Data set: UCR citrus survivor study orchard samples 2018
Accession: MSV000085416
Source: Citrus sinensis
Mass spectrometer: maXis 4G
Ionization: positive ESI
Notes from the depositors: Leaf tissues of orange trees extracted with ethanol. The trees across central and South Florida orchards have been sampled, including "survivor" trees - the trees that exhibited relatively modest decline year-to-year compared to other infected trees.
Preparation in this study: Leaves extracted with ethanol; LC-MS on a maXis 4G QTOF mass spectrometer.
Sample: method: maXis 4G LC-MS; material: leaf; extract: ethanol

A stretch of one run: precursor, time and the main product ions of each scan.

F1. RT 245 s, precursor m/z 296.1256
[79.0569, 5%]
[97.1033, 4%]
[121.0349, 5%]
[123.0406, 4%]
[131.0498, 4%]
[148.0766, 5%]
[167.0509, 4%]
[174.0583, 4%]
[175.0376, 13%]
[177.0921, 4%]
[179.0831, 4%]
[189.0521, 11%]
[195.1144, 5%]
[205.0492, 4%]
[209.1223, 4%]
[219.1710, 4%]
[220.1856, 4%]
[229.0882, 4%]
[231.0280, 5%]
[231.0682, 5%]
[231.1014, 7%]
[237.1826, 4%]
[238.0962, 7%]
[241.0837, 8%]
[249.0789, 7%]
[282.0907, 8%]
[283.0440, 4%]
[296.1286, 100%]

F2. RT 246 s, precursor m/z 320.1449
[130.0636, 7%]
[159.1165, 4%]
[203.0789, 4%]
[219.1746, 6%]
[228.0636, 6%]
[237.0794, 10%]
[239.0592, 8%]
[248.0925, 10%]
[254.0847, 15%]
[255.0854, 4%]
[256.0611, 7%]
[257.0672, 6%]
[258.1075, 4%]
[259.0977, 6%]
[263.1188, 11%]
[269.1058, 4%]
[270.1136, 5%]
[272.0910, 18%]
[281.0758, 10%]
[285.0630, 21%]
[287.1155, 10%]
[288.1187, 4%]
[300.0892, 23%]
[301.0888, 7%]
[302.1407, 100%]
[303.1438, 13%]
[318.1003, 10%]
[320.1423, 36%]

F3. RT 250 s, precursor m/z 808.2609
[175.0404, 3%]
[245.0673, 3%]
[273.0639, 53%]
[274.0704, 9%]
[288.0876, 100%]
[289.0891, 21%]
[299.1296, 3%]

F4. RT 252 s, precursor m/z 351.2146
[115.0266, 3%]
[140.1435, 2%]
[162.0341, 3%]
[175.0758, 3%]
[195.0632, 2%]
[202.0886, 2%]
[203.0204, 2%]
[204.0806, 4%]
[205.0569, 4%]
[223.1274, 2%]
[231.1067, 2%]
[247.0787, 3%]
[249.1456, 2%]
[256.1050, 3%]
[259.1009, 2%]
[273.0522, 3%]
[275.0427, 2%]
[275.0912, 3%]
[277.1165, 2%]
[307.1281, 3%]
[311.0797, 2%]
[312.0985, 3%]
[317.0385, 3%]
[323.0526, 2%]
[336.2626, 3%]
[349.1416, 12%]
[349.1956, 9%]
[351.2146, 100%]

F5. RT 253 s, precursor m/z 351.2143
[81.0335, 3%]
[95.0921, 4%]
[105.0333, 4%]
[131.0524, 4%]
[149.1003, 4%]
[155.0877, 3%]
[161.0991, 3%]
[167.0840, 3%]
[175.0718, 3%]
[175.1140, 3%]
[181.1773, 3%]
[199.0270, 3%]
[231.1013, 3%]
[231.2059, 3%]
[233.1642, 4%]
[247.0848, 3%]
[254.0499, 3%]
[273.0623, 6%]
[310.0508, 3%]
[310.0924, 3%]
[313.1042, 3%]
[315.1587, 4%]
[329.0358, 4%]
[331.0555, 4%]
[331.2670, 4%]
[349.1411, 18%]
[349.2015, 16%]
[351.2129, 100%]

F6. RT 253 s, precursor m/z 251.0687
[91.0517, 10%]
[117.0709, 15%]
[129.0306, 12%]
[147.0843, 12%]
[163.1532, 12%]
[165.9987, 12%]
[171.0666, 8%]
[172.8411, 5%]
[173.0624, 20%]
[173.1039, 8%]
[175.0751, 27%]
[175.1098, 9%]
[181.0493, 14%]
[186.1026, 7%]
[187.1441, 7%]
[190.1009, 8%]
[195.0480, 9%]
[213.0117, 6%]
[217.1597, 33%]
[230.0966, 11%]
[233.0948, 11%]
[235.1691, 26%]
[236.0835, 8%]
[238.0623, 11%]
[251.0704, 100%]

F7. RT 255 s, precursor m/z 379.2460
[81.0285, 2%]
[117.0368, 2%]
[123.0553, 3%]
[137.0573, 8%]
[143.0765, 4%]
[159.1151, 4%]
[189.0625, 4%]
[191.0786, 2%]
[199.0780, 2%]
[202.0788, 3%]
[215.0703, 3%]
[217.0501, 2%]
[231.0847, 3%]
[232.0899, 2%]
[243.0981, 2%]
[245.0801, 3%]
[257.0757, 2%]
[259.0858, 3%]
[263.1075, 4%]
[271.1666, 2%]
[277.1805, 9%]
[291.1041, 7%]
[307.1133, 2%]
[308.1174, 3%]
[313.1428, 11%]
[361.2029, 3%]
[377.2327, 3%]
[379.2477, 100%]

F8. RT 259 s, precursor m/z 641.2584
[95.0505, 55%]
[123.0822, 30%]
[133.0638, 39%]
[134.0596, 32%]
[145.0632, 30%]
[146.0641, 33%]
[147.0821, 30%]
[161.0606, 31%]
[207.0685, 45%]
[213.0914, 36%]
[215.0668, 35%]
[221.1309, 57%]
[223.1162, 30%]
[239.1376, 30%]
[272.0973, 30%]
[277.1612, 43%]
[295.1742, 44%]
[303.0906, 32%]
[337.1483, 33%]
[349.1672, 45%]
[351.1207, 45%]
[365.1243, 31%]
[393.2109, 33%]
[518.2218, 30%]
[535.2344, 30%]
[537.2454, 35%]
[581.2310, 100%]
[639.1750, 32%]

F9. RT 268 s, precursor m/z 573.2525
[105.0322, 19%]
[125.0565, 9%]
[130.0678, 8%]
[162.0692, 8%]
[175.0358, 8%]
[188.0717, 7%]
[189.0540, 9%]
[209.0804, 7%]
[243.1000, 11%]
[259.0941, 10%]
[280.0673, 7%]
[285.1153, 8%]
[324.1619, 18%]
[327.1584, 20%]
[343.1419, 8%]
[345.2425, 28%]
[349.1407, 28%]
[350.1397, 8%]
[353.1090, 7%]
[355.1163, 25%]
[356.1200, 11%]
[405.1792, 100%]
[405.6796, 36%]
[407.1776, 8%]
[570.2888, 18%]
[571.1607, 13%]
[571.2055, 9%]
[573.2533, 89%]

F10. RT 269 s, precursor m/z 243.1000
[115.0541, 3%]
[128.0636, 4%]
[129.0696, 2%]
[131.0490, 26%]
[145.0651, 4%]
[155.0838, 3%]
[159.0439, 8%]
[160.0510, 2%]
[161.0559, 4%]
[172.0785, 3%]
[173.0585, 9%]
[175.0409, 16%]
[176.0366, 3%]
[177.0583, 4%]
[185.0590, 3%]
[187.0388, 12%]
[187.0706, 2%]
[189.0549, 62%]
[190.0587, 5%]
[197.0946, 2%]
[199.0397, 3%]
[201.0541, 17%]
[201.0901, 5%]
[213.0543, 7%]
[215.0690, 4%]
[217.0501, 3%]
[228.0767, 6%]
[243.1017, 100%]

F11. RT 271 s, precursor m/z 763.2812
[109.0274, 24%]
[127.0381, 22%]
[161.0596, 33%]
[189.0556, 23%]
[213.0930, 22%]
[229.1246, 17%]
[231.0518, 26%]
[245.0810, 100%]
[246.0867, 32%]
[261.1082, 26%]
[261.1823, 78%]
[267.0633, 28%]
[273.0608, 52%]
[281.0744, 21%]
[282.0669, 34%]
[319.0526, 25%]
[375.1932, 18%]
[394.2105, 17%]
[395.0991, 24%]
[403.1152, 22%]
[411.2140, 36%]
[455.2081, 37%]
[471.2355, 23%]
[508.1319, 18%]
[515.2289, 64%]
[516.1453, 67%]
[516.2323, 22%]
[517.6527, 18%]

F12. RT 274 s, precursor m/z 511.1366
[121.0287, 5%]
[135.0770, 4%]
[189.0519, 5%]
[195.0792, 5%]
[199.1107, 5%]
[227.0283, 10%]
[233.0820, 5%]
[245.0808, 6%]
[251.0688, 13%]
[259.0894, 5%]
[265.0854, 12%]
[267.0630, 100%]
[267.1239, 4%]
[268.0634, 18%]
[269.0753, 7%]
[281.0794, 19%]
[285.0741, 20%]
[286.1457, 4%]
[299.0901, 6%]
[476.2482, 5%]
[479.2100, 4%]
[483.1656, 4%]
[494.2545, 4%]
[495.2694, 4%]
[498.1921, 4%]
[508.1968, 4%]
[509.2132, 28%]
[511.1345, 7%]

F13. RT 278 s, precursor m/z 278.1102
[85.0646, 4%]
[95.0486, 4%]
[113.0590, 31%]
[115.0736, 3%]
[121.0282, 27%]
[133.0280, 6%]
[148.0391, 9%]
[166.0500, 100%]
[167.0530, 9%]
[278.1140, 30%]

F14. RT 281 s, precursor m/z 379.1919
[95.0107, 11%]
[159.0090, 100%]
[160.0123, 4%]
[161.0047, 4%]
[379.1922, 11%]

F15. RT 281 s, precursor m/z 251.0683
[99.0487, 3%]
[105.0325, 3%]
[121.0286, 3%]
[132.0382, 3%]
[133.0979, 1%]
[134.1055, 3%]
[135.0643, 3%]
[151.1141, 2%]
[159.1196, 3%]
[162.0565, 3%]
[163.0488, 4%]
[173.0928, 1%]
[174.0824, 3%]
[175.0360, 2%]
[175.1095, 1%]
[189.1159, 3%]
[190.0857, 2%]
[191.1417, 3%]
[194.1226, 4%]
[195.0659, 3%]
[204.1713, 3%]
[217.1168, 3%]
[233.1339, 4%]
[251.0697, 100%]

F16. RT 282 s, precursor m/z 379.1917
[95.0101, 11%]
[159.0088, 100%]
[160.0118, 6%]
[161.0058, 3%]
[379.1914, 11%]

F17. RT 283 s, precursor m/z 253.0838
[87.0801, 3%]
[105.0330, 8%]
[115.0729, 1%]
[119.0442, 2%]
[120.0579, 2%]
[134.0614, 3%]
[144.0787, 4%]
[148.0480, 1%]
[166.0347, 2%]
[166.0873, 23%]
[167.0876, 3%]
[167.1400, 2%]
[175.1178, 2%]
[179.1045, 2%]
[187.0424, 2%]
[193.0534, 2%]
[195.0626, 3%]
[204.1527, 2%]
[208.0837, 2%]
[213.0785, 2%]
[214.1211, 2%]
[215.0815, 2%]
[222.1017, 2%]
[229.0867, 2%]
[231.0834, 2%]
[235.1755, 3%]
[236.1774, 2%]
[253.0852, 100%]

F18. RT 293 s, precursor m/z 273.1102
[115.0523, 3%]
[131.0498, 3%]
[172.0796, 3%]
[186.0575, 4%]
[188.0708, 2%]
[189.0522, 4%]
[194.0675, 3%]
[199.0587, 4%]
[202.0834, 5%]
[224.0677, 3%]
[229.0741, 26%]
[230.0795, 3%]
[233.0810, 6%]
[234.0892, 4%]
[234.8262, 3%]
[237.0558, 8%]
[241.0489, 2%]
[242.0531, 3%]
[242.0763, 3%]
[244.0631, 2%]
[245.0629, 4%]
[255.0762, 4%]
[256.1316, 4%]
[257.0161, 4%]
[257.0685, 18%]
[258.1470, 6%]
[258.8839, 3%]
[273.1096, 100%]

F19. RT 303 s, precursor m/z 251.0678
[85.0656, 53%]
[105.0352, 22%]
[109.1002, 16%]
[116.0469, 17%]
[131.0487, 28%]
[131.0854, 56%]
[133.0503, 20%]
[134.0609, 25%]
[135.1179, 17%]
[144.0312, 23%]
[157.1034, 23%]
[158.0736, 41%]
[159.0316, 49%]
[159.0730, 17%]
[166.0870, 66%]
[174.0558, 16%]
[176.0676, 18%]
[177.0422, 43%]
[182.0453, 21%]
[182.0861, 49%]
[187.0690, 47%]
[190.0526, 30%]
[190.0869, 100%]
[191.1076, 68%]
[195.0615, 33%]
[205.0996, 17%]
[220.0935, 51%]
[251.0676, 77%]

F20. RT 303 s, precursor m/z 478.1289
[145.1026, 4%]
[150.0550, 7%]
[173.0561, 3%]
[175.0419, 4%]
[199.0629, 3%]
[200.1071, 7%]
[201.0411, 16%]
[205.0493, 5%]
[211.0789, 3%]
[229.0367, 9%]
[229.0789, 4%]
[244.0592, 86%]
[245.0636, 9%]
[251.0685, 14%]
[257.0758, 4%]
[259.0966, 8%]
[269.0793, 6%]
[270.0760, 5%]
[272.0559, 100%]
[273.0612, 21%]
[274.0706, 13%]
[304.2541, 3%]
[406.1026, 4%]
[418.1021, 4%]
[464.1331, 22%]
[475.2077, 15%]
[476.2123, 4%]
[478.1280, 32%]

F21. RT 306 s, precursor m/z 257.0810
[131.0485, 29%]
[144.0808, 34%]
[159.0455, 17%]
[161.0607, 14%]
[161.1344, 8%]
[162.0285, 7%]
[171.0412, 10%]
[173.0594, 6%]
[177.0534, 6%]
[187.0385, 13%]
[189.0546, 80%]
[201.0544, 20%]
[202.0282, 9%]
[203.0359, 7%]
[205.0503, 38%]
[213.0560, 10%]
[215.0724, 7%]
[217.0500, 26%]
[217.0862, 7%]
[218.0536, 6%]
[226.0641, 11%]
[227.0697, 29%]
[229.0493, 86%]
[229.0851, 21%]
[230.0529, 15%]
[243.0627, 13%]
[244.0739, 23%]
[257.0826, 100%]

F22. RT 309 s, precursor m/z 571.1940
[109.0661, 3%]
[121.0284, 3%]
[175.0472, 4%]
[197.0938, 4%]
[203.0727, 4%]
[205.0497, 5%]
[213.0893, 4%]
[227.0323, 5%]
[241.0572, 3%]
[243.0907, 3%]
[267.0690, 3%]
[282.0737, 5%]
[289.0855, 3%]
[299.0894, 4%]
[327.0600, 3%]
[330.0983, 3%]
[330.1548, 16%]
[331.1548, 3%]
[340.0641, 3%]
[345.2373, 5%]
[346.2406, 3%]
[361.2361, 8%]
[553.1888, 4%]
[554.1919, 5%]
[568.1890, 4%]
[569.2006, 4%]
[569.2387, 5%]
[571.1949, 100%]

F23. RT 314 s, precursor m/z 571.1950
[81.0320, 7%]
[169.0666, 5%]
[197.1299, 7%]
[205.0511, 6%]
[227.0311, 6%]
[258.0763, 7%]
[265.0819, 7%]
[267.0600, 6%]
[271.1194, 5%]
[274.2843, 8%]
[284.0610, 7%]
[285.0755, 7%]
[301.0723, 8%]
[324.0813, 10%]
[325.0215, 5%]
[325.1180, 5%]
[328.1556, 6%]
[339.1192, 7%]
[340.1296, 5%]
[341.1288, 6%]
[345.2437, 9%]
[466.0920, 7%]
[527.3699, 5%]
[568.2497, 6%]
[569.1870, 15%]
[569.2780, 5%]
[569.3884, 7%]
[571.1941, 100%]

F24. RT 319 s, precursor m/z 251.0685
[99.0471, 1%]
[134.0601, 3%]
[152.0728, 1%]
[251.0687, 100%]

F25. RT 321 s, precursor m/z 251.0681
[134.0603, 3%]
[251.0693, 100%]

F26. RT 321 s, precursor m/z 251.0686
[121.0519, 1%]
[134.0598, 1%]
[251.0690, 100%]

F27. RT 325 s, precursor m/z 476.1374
[229.0863, 22%]
[230.0895, 4%]
[251.0684, 100%]
[252.0716, 10%]
[269.0789, 19%]

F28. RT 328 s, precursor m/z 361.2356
[81.0317, 4%]
[85.0646, 5%]
[125.0573, 4%]
[131.0491, 11%]
[189.0550, 70%]
[190.0588, 8%]
[217.0876, 4%]
[226.0610, 5%]
[231.1000, 5%]
[241.0862, 18%]
[243.0999, 7%]
[259.0968, 100%]
[259.1678, 7%]
[260.1004, 16%]
[343.1563, 10%]
[361.2342, 7%]

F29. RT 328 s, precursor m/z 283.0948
[123.1150, 13%]
[162.1365, 12%]
[168.0779, 11%]
[175.0390, 13%]
[180.0777, 18%]
[181.0896, 100%]
[182.0934, 23%]
[189.0515, 14%]
[194.0976, 22%]
[196.1129, 71%]
[199.1496, 13%]
[209.0975, 12%]
[210.1295, 17%]
[213.0551, 11%]
[214.0268, 10%]
[215.0305, 54%]
[221.1163, 14%]
[233.0405, 15%]
[248.0550, 12%]
[253.1045, 12%]
[254.0508, 41%]
[258.0745, 11%]
[263.0688, 10%]
[266.1528, 48%]
[270.0894, 11%]
[271.0501, 42%]
[281.0795, 21%]
[283.0957, 50%]

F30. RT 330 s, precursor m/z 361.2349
[85.0649, 6%]
[125.0575, 4%]
[131.0493, 8%]
[189.0546, 49%]
[190.0578, 5%]
[231.1034, 6%]
[241.0857, 14%]
[243.0995, 19%]
[259.0966, 100%]
[259.1697, 11%]
[260.0995, 13%]
[266.0717, 3%]
[343.1541, 9%]
[361.2342, 6%]
